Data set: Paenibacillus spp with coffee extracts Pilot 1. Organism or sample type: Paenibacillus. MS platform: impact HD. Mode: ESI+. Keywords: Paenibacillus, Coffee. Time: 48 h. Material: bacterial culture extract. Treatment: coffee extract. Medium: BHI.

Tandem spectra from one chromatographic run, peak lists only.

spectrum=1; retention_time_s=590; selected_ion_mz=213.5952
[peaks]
* (110.039 : 100)
* (156.051 : 19)
* (70.027 : 14)
* (162.078 : 12)
* (93.010 : 11)
* (83.024 : 11)
* (211.099 : 10)
* (150.942 : 9)
* (132.930 : 8)
* (207.103 : 7)
* (95.026 : 7)
* (111.042 : 6)
* (112.055 : 5)
* (152.045 : 4)
* (185.082 : 3)
* (138.038 : 3)
* (120.026 : 3)
* (169.073 : 2)
* (115.055 : 2)
* (174.077 : 2)
* (81.008 : 2)
END

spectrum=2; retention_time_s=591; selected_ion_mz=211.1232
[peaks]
* (110.039 : 100)
* (93.010 : 23)
* (70.026 : 22)
* (156.051 : 14)
* (83.024 : 13)
* (162.078 : 13)
* (154.049 : 10)
* (95.026 : 8)
* (138.099 : 7)
* (82.015 : 7)
* (98.026 : 6)
* (132.930 : 6)
* (81.008 : 5)
* (211.125 : 5)
* (111.042 : 4)
* (150.943 : 4)
* (152.045 : 4)
* (86.061 : 4)
* (183.126 : 4)
* (112.055 : 3)
* (72.006 : 3)
* (98.943 : 3)
* (207.104 : 3)
* (114.059 : 3)
* (155.126 : 3)
* (125.041 : 3)
* (122.042 : 3)
* (120.026 : 2)
END

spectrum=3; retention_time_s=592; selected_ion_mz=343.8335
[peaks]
* (110.039 : 100)
* (129.073 : 41)
* (84.044 : 33)
* (231.105 : 22)
* (217.115 : 19)
* (70.025 : 19)
* (288.138 : 18)
* (244.150 : 18)
* (116.040 : 18)
* (240.110 : 16)
* (120.049 : 14)
* (130.057 : 12)
* (266.145 : 12)
* (147.088 : 11)
* (136.050 : 11)
* (341.170 : 9)
* (115.056 : 8)
* (305.022 : 8)
* (130.020 : 7)
* (313.173 : 7)
* (155.066 : 7)
* (266.995 : 7)
* (235.101 : 6)
* (98.942 : 6)
* (183.126 : 6)
* (156.051 : 6)
* (130.976 : 5)
* (148.982 : 5)
END

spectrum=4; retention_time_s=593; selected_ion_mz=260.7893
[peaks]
* (110.040 : 100)
* (98.942 : 60)
* (156.051 : 38)
* (116.955 : 30)
* (70.026 : 22)
* (235.101 : 22)
* (162.076 : 17)
* (130.973 : 13)
* (166.035 : 10)
* (134.969 : 10)
* (95.027 : 10)
* (111.044 : 10)
* (207.103 : 9)
* (194.997 : 8)
* (148.985 : 7)
* (152.982 : 7)
* (253.115 : 7)
* (166.998 : 7)
* (112.055 : 6)
* (93.009 : 6)
* (83.024 : 6)
* (158.973 : 5)
* (236.107 : 5)
* (176.985 : 4)
* (139.070 : 4)
* (217.089 : 4)
* (249.133 : 4)
* (138.039 : 4)
END

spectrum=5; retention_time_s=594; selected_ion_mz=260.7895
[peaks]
* (110.039 : 100)
* (98.941 : 78)
* (156.051 : 41)
* (116.955 : 30)
* (235.101 : 24)
* (70.026 : 23)
* (207.104 : 15)
* (148.986 : 14)
* (162.077 : 14)
* (130.973 : 12)
* (152.980 : 9)
* (93.010 : 9)
* (134.968 : 8)
* (217.089 : 8)
* (176.985 : 8)
* (111.044 : 7)
* (83.026 : 7)
* (249.129 : 7)
* (166.035 : 6)
* (253.114 : 5)
* (112.054 : 5)
* (194.999 : 5)
* (140.054 : 5)
* (158.972 : 4)
* (157.054 : 4)
* (191.106 : 4)
* (166.998 : 4)
* (190.075 : 3)
END

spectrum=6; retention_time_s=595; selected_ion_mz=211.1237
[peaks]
* (110.039 : 100)
* (70.026 : 24)
* (83.024 : 16)
* (93.010 : 16)
* (154.047 : 14)
* (162.077 : 13)
* (138.099 : 12)
* (211.123 : 10)
* (98.027 : 10)
* (156.050 : 8)
* (95.026 : 6)
* (150.943 : 5)
* (112.055 : 5)
* (132.930 : 5)
* (190.075 : 4)
* (125.041 : 4)
* (152.045 : 4)
* (111.041 : 4)
* (183.127 : 4)
* (81.008 : 3)
* (114.062 : 3)
* (120.023 : 3)
* (169.072 : 3)
* (153.041 : 3)
* (86.060 : 3)
* (207.100 : 2)
* (142.930 : 2)
* (136.021 : 2)
END

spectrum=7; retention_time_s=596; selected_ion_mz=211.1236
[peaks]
* (110.039 : 100)
* (83.025 : 23)
* (70.027 : 20)
* (154.047 : 19)
* (93.010 : 16)
* (98.026 : 15)
* (138.099 : 13)
* (211.124 : 12)
* (156.051 : 11)
* (95.026 : 10)
* (132.930 : 9)
* (114.061 : 8)
* (183.125 : 8)
* (162.077 : 7)
* (86.061 : 7)
* (82.016 : 6)
* (150.943 : 6)
* (84.044 : 5)
* (130.932 : 5)
* (153.040 : 4)
* (112.055 : 4)
* (155.129 : 4)
* (136.024 : 3)
* (142.930 : 3)
* (148.946 : 3)
* (114.023 : 3)
* (115.055 : 3)
* (109.042 : 3)
END

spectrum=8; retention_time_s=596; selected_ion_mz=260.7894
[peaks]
* (110.039 : 100)
* (98.942 : 62)
* (156.051 : 43)
* (116.954 : 35)
* (235.101 : 30)
* (162.077 : 28)
* (134.968 : 20)
* (70.026 : 18)
* (207.103 : 15)
* (130.972 : 14)
* (112.055 : 9)
* (194.995 : 8)
* (83.023 : 7)
* (152.981 : 6)
* (111.045 : 6)
* (148.985 : 6)
* (139.069 : 6)
* (217.088 : 6)
* (95.026 : 6)
* (158.970 : 5)
* (93.011 : 5)
* (157.050 : 5)
* (190.074 : 5)
* (253.110 : 5)
* (176.982 : 5)
* (191.107 : 4)
* (182.983 : 4)
* (166.999 : 4)
END

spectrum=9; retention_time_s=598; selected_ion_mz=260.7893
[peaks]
* (110.040 : 100)
* (98.942 : 85)
* (156.051 : 49)
* (116.954 : 38)
* (235.100 : 38)
* (112.056 : 20)
* (111.044 : 19)
* (130.972 : 18)
* (70.026 : 18)
* (207.103 : 16)
* (162.078 : 15)
* (134.968 : 15)
* (217.089 : 11)
* (158.973 : 11)
* (253.110 : 11)
* (148.986 : 10)
* (194.995 : 9)
* (190.076 : 9)
* (176.983 : 8)
* (83.025 : 8)
* (139.975 : 8)
* (249.127 : 7)
* (189.091 : 6)
* (163.080 : 6)
* (140.055 : 6)
* (93.010 : 5)
* (139.068 : 5)
* (109.033 : 4)
END

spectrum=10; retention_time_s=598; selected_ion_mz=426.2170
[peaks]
* (156.051 : 100)
* (110.040 : 53)
* (235.103 : 45)
* (253.113 : 40)
* (207.103 : 36)
* (224.968 : 32)
* (231.106 : 29)
* (211.098 : 27)
* (228.128 : 24)
* (70.026 : 18)
* (286.150 : 18)
* (166.038 : 18)
* (148.985 : 16)
* (130.972 : 15)
* (150.923 : 15)
* (236.101 : 14)
* (348.166 : 14)
* (337.198 : 14)
* (365.196 : 13)
* (217.088 : 12)
* (354.155 : 12)
* (168.937 : 11)
* (147.050 : 10)
* (294.151 : 10)
* (232.105 : 10)
* (366.205 : 10)
* (152.978 : 9)
* (168.087 : 9)
END

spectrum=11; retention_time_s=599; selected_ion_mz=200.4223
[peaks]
* (98.942 : 100)
* (116.955 : 46)
* (134.967 : 17)
* (152.981 : 11)
* (110.039 : 3)
* (139.977 : 3)
* (156.052 : 3)
* (132.928 : 3)
* (151.944 : 2)
* (70.027 : 2)
* (157.947 : 2)
* (157.986 : 2)
END

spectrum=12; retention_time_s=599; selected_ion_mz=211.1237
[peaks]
* (110.040 : 100)
* (70.026 : 38)
* (83.024 : 31)
* (93.010 : 26)
* (154.047 : 23)
* (138.100 : 23)
* (211.123 : 16)
* (114.060 : 14)
* (150.943 : 14)
* (98.026 : 13)
* (156.052 : 13)
* (95.027 : 13)
* (162.078 : 12)
* (132.931 : 11)
* (82.015 : 9)
* (111.044 : 8)
* (86.061 : 7)
* (81.008 : 7)
* (138.038 : 6)
* (112.057 : 5)
* (183.125 : 5)
* (125.040 : 5)
* (195.068 : 4)
* (155.130 : 4)
* (122.992 : 4)
* (136.022 : 4)
* (142.925 : 4)
* (92.988 : 4)
END

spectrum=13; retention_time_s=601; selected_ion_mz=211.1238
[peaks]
* (110.039 : 100)
* (154.047 : 33)
* (93.010 : 31)
* (138.099 : 28)
* (98.026 : 27)
* (70.027 : 21)
* (132.930 : 20)
* (211.125 : 17)
* (83.024 : 17)
* (150.943 : 16)
* (156.051 : 16)
* (183.127 : 13)
* (82.016 : 12)
* (153.041 : 10)
* (114.061 : 9)
* (95.028 : 9)
* (86.062 : 8)
* (111.044 : 7)
* (168.955 : 6)
* (148.986 : 5)
* (152.044 : 5)
* (162.079 : 4)
* (195.068 : 4)
* (92.987 : 4)
* (148.946 : 4)
* (81.006 : 4)
* (166.098 : 4)
* (149.918 : 4)
END
